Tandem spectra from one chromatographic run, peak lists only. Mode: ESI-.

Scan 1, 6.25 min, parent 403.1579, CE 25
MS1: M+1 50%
[403.161,999];[115.919,536];[198.921,515];[99.925,426];[156.078,288]

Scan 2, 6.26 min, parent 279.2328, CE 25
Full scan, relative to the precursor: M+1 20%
[279.233,999];[77.050,14]

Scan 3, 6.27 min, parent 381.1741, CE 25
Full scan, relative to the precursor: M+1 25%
[381.173,999];[116.927,204];[99.925,125];[115.920,53];[369.173,47];[301.231,35];[229.825,28];[289.958,26]

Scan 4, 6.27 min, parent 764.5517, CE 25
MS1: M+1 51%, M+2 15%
[764.549,999];[301.204,80];[110.929,55];[407.168,46];[303.233,45];[198.085,41]

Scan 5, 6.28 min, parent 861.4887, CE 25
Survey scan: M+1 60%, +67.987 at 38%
[303.232,999];[793.505,954];[279.233,940];[144.897,142];[297.843,111];[163.163,111];[116.917,110];[217.083,101]

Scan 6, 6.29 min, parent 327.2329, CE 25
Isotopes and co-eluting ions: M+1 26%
[283.243,999];[75.007,258];[258.141,220]

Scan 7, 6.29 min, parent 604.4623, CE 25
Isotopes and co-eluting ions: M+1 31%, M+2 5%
[604.461,999];[301.241,65];[112.984,64];[301.202,55];[246.188,33];[197.209,32];[283.970,32];[546.398,31];[450.856,31]

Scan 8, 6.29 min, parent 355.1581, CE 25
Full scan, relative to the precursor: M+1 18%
[355.158,999];[116.927,261];[99.925,110];[301.238,98];[115.920,92];[301.203,63];[189.843,52];[92.003,52];[288.332,48]

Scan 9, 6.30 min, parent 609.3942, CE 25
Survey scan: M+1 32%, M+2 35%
[227.944,999];[316.996,554];[219.157,498];[76.925,483];[363.198,471]

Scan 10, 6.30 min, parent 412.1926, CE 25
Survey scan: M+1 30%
[386.212,999];[116.928,552];[115.920,534];[242.990,211]

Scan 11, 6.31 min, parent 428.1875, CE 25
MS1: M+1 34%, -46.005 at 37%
[99.925,999];[383.190,893];[115.920,662];[301.215,575];[144.923,291];[323.054,238];[245.119,206];[106.034,193]

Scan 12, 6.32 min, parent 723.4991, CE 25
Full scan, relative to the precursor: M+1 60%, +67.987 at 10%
[115.920,999];[158.975,944];[227.984,222];[301.214,217];[110.937,160];[416.414,148]

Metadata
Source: Mus musculus
MS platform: Thermo Q Exactive Plus Orbitrap
Run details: method: negative mode, reversed phase C18; material: liver; time: 3 h NAC; treatment: 24 h fasting then N-acetylcysteine; genotype: wild type; chromatography: Reversed phase; ACQUITY UPLC CSH C18 (100 x 2.1mm,1.7um)
Project: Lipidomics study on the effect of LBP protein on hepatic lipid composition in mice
